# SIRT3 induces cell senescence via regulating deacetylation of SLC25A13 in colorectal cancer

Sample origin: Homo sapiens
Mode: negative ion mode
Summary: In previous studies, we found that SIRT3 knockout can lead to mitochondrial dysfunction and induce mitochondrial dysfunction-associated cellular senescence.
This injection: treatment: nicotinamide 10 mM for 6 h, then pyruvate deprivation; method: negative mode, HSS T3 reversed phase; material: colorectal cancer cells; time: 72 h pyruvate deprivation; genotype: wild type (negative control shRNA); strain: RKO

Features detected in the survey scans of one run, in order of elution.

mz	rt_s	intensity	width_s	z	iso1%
145.0500	731	1.9e6	16	-	-
584.3179	731	1.2e6	5	1	30
107.0425	731	1.2e6	53	-	-
104.0235	731	1.9e5	23	-	-
405.1722	731	1.7e5	6	-	-
874.4854	731	1.7e5	8	-	-
829.6405	731	1.6e5	7	-	-
422.2659	732	1.5e6	5	1	22
255.2312	732	1.6e5	5	-	-
343.2263	733	4.2e5	9	-	-
431.1875	733	3.6e5	7	-	-
404.1487	733	2.8e5	6	-	-
295.2265	735	1.2e6	6	-	-
270.2064	735	1.5e5	4	-	-
191.0558	736	6.6e5	38	-	-
460.2816	736	6.3e5	14	-	-
239.0660	736	3.8e5	4	-	-
287.2216	736	3.3e5	5	-	-
272.2300	736	1.9e5	9	-	-
152.0335	736	1.7e5	23	-	-
146.0340	736	1.6e5	18	-	-
523.3135	736	1.5e5	5	-	-
319.2264	737	1.9e6	4	1	27
428.3148	737	3.4e5	5	-	-
91.0283	737	1.6e5	11	-	-
526.2916	738	4.9e5	5	-	-
383.1879	738	3.5e5	15	-	-
96.8357	739	3.9e5	3	-	-
271.2267	741	1.1e6	5	-	-
552.3284	741	4.1e5	10	1	45
610.3333	742	2.0e6	6	1	29
498.3530	742	7.4e5	4	-	-
371.1515	742	3.5e5	7	-	-
345.2420	742	3.3e5	6	-	-
243.1952	743	1.4e6	4	-	-
136.8897	743	1.1e6	15	-	-
135.8929	743	3.8e5	14	-	-
267.1954	743	2.3e5	8	-	-
419.1514	743	1.9e5	9	-	-
313.2371	744	1.7e6	6	1	21
299.2577	744	1.7e6	5	1	18
409.2025	744	1.6e6	7	1	32
295.2264	744	8.2e5	7	-	-
552.2012	744	7.5e5	6	1	38
321.2420	744	6.3e5	5	-	-
320.2692	744	2.1e5	4	-	-
210.0768	744	1.8e5	38	-	-
187.1053	744	1.7e5	32	-	-
132.8983	744	1.6e5	12	-	-
448.2815	745	7.3e5	6	1	20
394.3308	745	6.6e5	5	-	-
594.3931	745	6.0e5	4	-	-
340.2476	745	5.7e5	4	-	-
384.1592	745	4.9e5	5	-	-
115.9145	745	4.5e5	18	-	-
528.3070	745	4.0e5	5	-	-
578.2164	745	2.5e5	9	-	-
160.9165	745	1.6e5	16	-	-
134.0453	746	1.7e6	6	-	-
255.2314	746	8.3e5	7	1	20
277.1432	746	7.3e5	4	-	-
293.2109	746	6.6e5	3	-	-
213.0137	746	3.8e5	13	-	-
199.1322	746	2.8e5	6	-	-
115.9599	746	2.4e5	4	-	-
301.2370	746	1.7e5	5	-	-
550.3124	746	1.6e5	4	-	-
457.2035	748	3.9e5	5	-	-
205.9647	748	3.8e5	4	-	-
183.9326	749	1.4e6	16	-	-
540.3285	749	6.2e5	13	1	23
317.2107	750	1.8e6	5	-	-
271.2266	750	5.6e5	5	-	-
442.1704	750	2.0e5	13	-	-
91.0281	750	1.6e5	12	-	-
269.2110	751	1.5e6	6	1	18
116.9230	751	2.7e5	14	-	-
94.0028	751	2.5e5	50	-	-
301.0704	751	1.8e5	17	-	-
726.5411	752	1.0e6	9	1	49
121.0500	752	9.7e5	69	-	-
293.1782	752	8.9e5	27	1	19
410.1750	752	7.3e5	8	1	32
724.5252	752	5.1e5	8	1	40
102.9300	752	4.4e5	9	-	-
549.3287	752	3.8e5	8	1	47
97.9294	752	3.7e5	9	-	-
508.3030	752	3.6e5	6	1	29
279.1590	752	3.6e5	6	-	-
149.0450	752	3.3e5	146	-	-
325.2734	752	3.2e5	6	-	-
346.2848	752	3.0e5	9	-	-
772.5235	752	2.8e5	6	-	-
712.4889	752	2.8e5	9	-	-
384.2559	752	2.3e5	7	-	-
435.2497	752	1.7e5	16	-	-
103.0018	752	1.5e5	15	-	-
646.4242	753	2.1e6	7	1	50
714.5050	753	1.9e6	8	1	41
114.9322	753	1.9e6	9	-	-
340.2477	753	1.7e6	5	1	20
338.2324	753	1.7e6	5	-	-
716.5205	753	1.7e6	7	1	47
101.9318	753	1.7e6	9	-	-
165.0175	753	1.4e6	9	1	11
311.2215	753	1.2e6	5	-	-
398.2530	753	1.1e6	5	-	-
748.5227	753	1.1e6	7	1	44
740.5206	753	1.1e6	9	1	38
231.9303	753	1.0e6	5	-	-
133.9217	753	9.9e5	9	-	-
295.2265	753	9.4e5	8	1	21
312.2531	753	9.3e5	6	-	-
746.5100	753	9.1e5	7	1	51
688.4891	753	8.5e5	7	1	39
171.1008	753	7.2e5	7	-	-
738.5051	753	6.6e5	10	1	55
379.1776	753	6.0e5	8	-	-
327.2163	753	5.7e5	6	-	-
865.4991	753	5.5e5	10	1	55
336.2530	753	5.3e5	5	-	-
368.2427	753	5.0e5	5	-	-
773.5315	753	4.9e5	9	-	-
130.9271	753	4.5e5	8	-	-
377.2712	753	4.5e5	8	-	-
368.2609	753	4.4e5	6	-	-
382.2585	753	4.3e5	5	-	-
321.2421	753	4.2e5	4	-	-
329.2318	753	4.2e5	5	-	-
468.1799	753	4.2e5	5	-	-
306.2424	753	4.2e5	6	-	-
698.5102	753	4.1e5	7	1	54
720.4944	753	4.0e5	7	1	51
369.2501	753	3.9e5	5	-	-
692.6170	753	3.8e5	7	-	-
686.4737	753	3.6e5	9	1	38
301.1197	753	3.3e5	8	-	-
762.5014	753	3.1e5	5	-	-
322.2373	753	3.1e5	4	-	-
309.2422	753	2.9e5	6	-	-
379.2585	753	2.6e5	4	-	-
331.2477	753	2.6e5	4	-	-
311.2578	753	2.5e5	4	-	-
300.1989	753	2.2e5	6	-	-
792.5474	753	2.1e5	8	-	-
489.2757	753	2.1e5	11	-	-
584.2968	753	2.0e5	6	-	-
736.4888	753	2.0e5	9	-	-
325.2370	753	2.0e5	4	-	-
227.1274	753	2.0e5	6	-	-
257.2109	753	1.9e5	8	-	-
732.5151	753	1.8e5	8	-	-
437.2653	753	1.8e5	5	-	-
526.2554	753	1.8e5	14	-	-
769.4990	753	1.7e5	6	-	-
134.0453	754	1.9e6	8	1	11
370.2763	754	1.7e6	6	1	19
766.5362	754	1.4e6	9	1	46
594.3387	754	1.4e6	6	1	36
383.2898	754	1.2e6	5	1	19
326.2322	754	1.2e6	6	-	-
327.2526	754	1.1e6	7	1	26
764.5200	754	1.0e6	9	1	42
750.5422	754	8.0e5	7	1	42
98.9372	754	7.4e5	9	-	-
366.2633	754	7.4e5	5	-	-
324.2529	754	6.4e5	5	-	-
100.9240	754	6.3e5	8	-	-
397.1668	754	4.5e5	8	-	-
315.2525	754	4.4e5	7	-	-
400.1459	754	4.3e5	7	-	-
199.0960	754	4.1e5	6	-	-
672.4944	754	2.4e5	10	-	-
582.2813	754	2.1e5	11	-	-
134.9199	754	2.0e5	11	-	-
347.2577	754	1.8e5	7	-	-
722.5104	755	1.4e6	8	1	50
790.5333	755	3.9e5	8	1	55
115.8780	755	3.9e5	9	-	-
133.0123	755	3.6e5	20	-	-
115.9247	755	2.5e5	5	-	-
186.1119	755	2.3e5	9	-	-
218.1022	755	2.3e5	8	-	-
730.5363	755	2.0e5	7	-	-
426.1699	755	1.7e5	5	-	-
388.1539	756	1.6e6	5	1	28
116.0334	756	1.5e6	97	-	-
129.0174	756	1.3e6	110	-	-
319.2264	756	6.0e5	4	-	-
374.2450	756	2.1e5	6	-	-
341.1950	756	1.6e5	15	-	-
251.1275	757	9.4e5	4	-	-
323.1700	757	8.6e5	4	-	-
300.2611	757	3.6e5	4	-	-
338.2687	757	2.7e5	7	-	-
333.2187	757	2.1e5	8	-	-
172.0961	757	2.0e5	29	-	-
213.1117	757	1.5e5	10	-	-
531.1640	758	3.9e5	4	-	-
345.2419	758	3.3e5	7	-	-
213.0138	758	2.9e5	8	-	-
141.0181	758	1.8e5	27	-	-
183.9326	758	1.1e6	8	-	-
196.0235	759	2.3e5	9	-	-
409.3055	760	4.9e5	4	-	-
84.9493	761	1.7e6	6	-	-
399.1829	761	3.5e5	6	-	-
299.2578	762	2.1e6	5	1	18
107.0425	762	1.5e6	16	-	-
205.9647	762	5.5e5	31	-	-
748.5087	763	4.3e5	32	-	-
410.2896	763	2.5e5	4	-	-
123.0544	763	1.7e5	49	-	-
84.9493	765	1.5e6	8	-	-
89.0126	765	1.9e5	8	-	-
115.9154	765	1.7e5	13	-	-
563.3412	766	2.6e5	4	-	-
295.2265	767	4.4e5	7	1	20
134.0453	768	1.6e6	11	-	-
257.2110	768	4.9e5	5	-	-
381.1939	769	5.1e5	4	-	-
342.2632	769	4.5e5	5	-	-
580.4922	769	1.7e5	16	-	-
220.1454	769	1.6e5	3	-	-
132.9215	770	2.1e6	4	-	-
401.1408	770	1.6e6	4	1	27
131.0345	770	1.5e6	5	-	-
130.0392	770	1.2e6	53	-	-
118.0391	770	9.3e5	74	-	-
90.0079	770	6.6e5	4	-	-
91.0282	770	2.9e5	32	-	-
115.9227	770	2.1e5	15	-	-
119.0232	770	1.9e5	40	-	-
84.0266	770	1.6e5	33	-	-
430.1436	771	1.6e5	4	-	-
271.2267	773	1.3e6	5	1	17
96.8359	774	3.0e5	5	-	-
131.0345	775	1.5e6	5	-	-
84.9493	775	1.2e6	6	-	-
110.0341	775	1.2e6	55	-	-
116.0235	775	5.7e5	54	-	-
255.1953	775	5.2e5	4	-	-
104.0235	775	3.8e5	9	-	-
155.0345	775	2.2e5	10	-	-
146.0535	775	2.1e5	23	-	-
134.0578	775	2.1e5	25	-	-
141.0184	775	2.0e5	29	-	-
106.0353	775	1.8e5	5	-	-
283.2266	776	2.4e5	4	-	-
749.5121	776	2.2e5	17	-	-
368.2790	776	1.9e5	4	-	-
578.2167	776	1.7e5	18	-	-
517.1847	777	5.5e5	4	-	-
377.1410	777	3.7e5	5	-	-
356.2791	777	3.3e5	5	-	-
277.2160	780	2.9e5	6	-	-
84.9493	781	1.5e6	13	-	-
523.3465	781	1.4e6	4	1	27
297.2421	781	1.2e6	5	1	20
400.2477	781	3.5e5	3	-	-
416.2425	782	3.9e5	4	-	-
499.1745	782	3.6e5	3	-	-
312.2532	782	2.3e5	3	-	-
359.2213	782	2.3e5	4	-	-
373.2370	782	1.6e5	4	-	-
85.0025	783	1.6e6	81	-	-
821.5649	783	1.7e5	8	-	-
117.0538	784	1.7e5	51	-	-
96.8356	786	2.7e5	12	-	-
154.0491	786	1.7e5	13	-	-
107.0425	788	1.6e6	7	-	-
131.0345	788	1.5e6	16	-	-
371.1515	788	6.5e5	4	-	-
354.1489	788	3.8e5	4	-	-
507.3668	788	1.9e5	6	-	-
105.0439	788	1.8e5	40	-	-
158.0705	789	7.3e5	75	-	-
120.0184	789	3.4e5	53	-	-
152.0447	789	2.4e5	14	-	-
338.2688	789	2.2e5	5	-	-
218.0668	789	1.9e5	62	-	-
154.0127	789	1.7e5	41	-	-
106.0354	789	1.6e5	13	-	-
134.0453	790	2.0e6	9	-	-
137.0338	790	3.7e5	52	-	-
227.2003	790	2.4e5	5	-	-
366.2997	790	2.2e5	4	-	-
99.0432	790	2.0e5	58	-	-
133.0123	791	2.1e5	10	-	-
335.2215	792	2.0e6	3	-	-
317.2107	792	1.8e6	5	-	-
360.2166	792	8.5e5	3	-	-
360.2531	792	8.1e5	4	-	-
333.2058	792	7.5e5	4	-	-
388.2478	792	7.1e5	4	-	-
358.2373	792	5.8e5	3	-	-
115.9145	792	4.4e5	4	-	-
362.2323	792	3.7e5	3	-	-
326.2687	792	3.7e5	4	-	-
401.1620	792	3.1e5	5	-	-
432.1591	792	2.4e5	4	-	-
720.4950	792	2.2e5	6	-	-
301.2160	792	1.9e5	4	-	-
165.0175	793	9.4e5	10	-	-
349.2370	793	5.0e5	5	-	-
138.0290	793	2.1e5	28	-	-
367.2117	793	1.8e5	5	-	-
327.2891	793	1.8e5	6	-	-
221.1169	793	1.5e5	4	-	-
370.2769	794	9.3e5	8	1	30
231.9302	794	6.9e5	6	-	-
150.0290	794	3.8e5	24	-	-
446.3747	794	3.0e5	14	-	-
281.2110	794	3.0e5	4	-	-
340.2114	794	3.0e5	4	-	-
299.2579	794	2.5e5	5	-	-
204.0875	794	2.5e5	10	-	-
239.1036	794	2.1e5	39	-	-
211.0721	794	2.1e5	18	-	-
141.0188	794	2.1e5	13	-	-
139.0130	794	2.0e5	19	-	-
285.2423	794	1.9e5	4	-	-
186.1119	794	1.8e5	11	-	-
176.0559	794	1.8e5	13	-	-
427.2985	794	1.8e5	7	-	-
197.0808	794	1.6e5	11	-	-
108.0548	794	1.6e5	29	-	-
326.2322	795	2.1e6	5	1	19
324.2166	795	2.0e6	4	-	-
285.2059	795	1.5e6	4	-	-
131.0345	795	1.4e6	8	1	10
314.2146	795	1.3e6	6	1	26
101.9318	795	1.2e6	9	-	-
312.2168	795	1.1e6	4	-	-
310.2011	795	9.7e5	4	-	-
132.0548	795	9.4e5	23	-	-
114.9322	795	8.9e5	9	-	-
377.2712	795	8.0e5	9	-	-
283.1902	795	7.6e5	6	-	-
171.1008	795	6.8e5	7	-	-
337.2041	795	6.6e5	21	1	21
284.2218	795	6.2e5	4	-	-
133.9217	795	6.1e5	17	-	-
213.0879	795	6.0e5	53	-	-
370.2219	795	5.8e5	4	-	-
199.0960	795	5.8e5	5	-	-
267.1953	795	5.6e5	4	-	-
100.9240	795	5.3e5	13	-	-
98.9372	795	5.1e5	12	-	-
338.2324	795	4.8e5	5	-	-
318.2535	795	4.5e5	6	-	-
365.2300	795	4.3e5	5	-	-
225.0879	795	4.2e5	20	-	-
296.2218	795	3.6e5	5	-	-
200.0924	795	3.4e5	19	-	-
173.0451	795	3.4e5	17	-	-
308.2218	795	3.1e5	4	-	-
287.2215	795	2.8e5	4	-	-
210.0769	795	2.8e5	18	-	-
465.3163	795	2.7e5	8	-	-
183.0655	795	2.7e5	13	-	-
281.0654	795	2.7e5	6	-	-
97.9294	795	2.5e5	7	-	-
278.2113	795	2.4e5	4	-	-
189.0764	795	2.4e5	19	-	-
157.0852	795	2.4e5	56	-	-
380.1644	795	2.4e5	6	-	-
177.0764	795	2.3e5	11	-	-
227.1035	795	2.3e5	19	-	-
91.0282	795	2.3e5	11	-	-
356.2613	795	2.2e5	9	-	-
169.0500	795	2.2e5	57	-	-
125.0225	795	2.1e5	20	-	-
201.0757	795	2.1e5	17	-	-
216.0875	795	1.8e5	11	-	-
201.0876	795	1.7e5	8	-	-
228.0875	795	1.6e5	15	-	-
103.0018	795	1.6e5	25	-	-
205.0713	795	1.6e5	12	-	-
142.9271	796	1.8e6	10	-	-
329.2472	796	1.3e6	5	1	31
186.0768	796	9.5e5	22	-	-
133.0502	796	8.9e5	60	-	-
163.0608	796	8.8e5	22	-	-
172.0611	796	8.5e5	55	-	-
134.0341	796	8.4e5	57	-	-
370.2944	796	7.3e5	5	-	-
582.5080	796	7.0e5	8	1	49
418.2583	796	6.5e5	4	-	-
692.6171	796	6.3e5	14	1	50
147.0658	796	6.3e5	41	-	-
744.5581	796	5.5e5	31	1	45
298.2011	796	5.4e5	6	-	-
198.0769	796	5.1e5	47	-	-
299.2214	796	4.7e5	6	-	-
108.0184	796	4.4e5	22	-	-
175.0608	796	4.2e5	23	-	-
722.5115	796	3.8e5	9	-	-
130.9271	796	3.3e5	9	-	-
144.0549	796	3.1e5	21	-	-
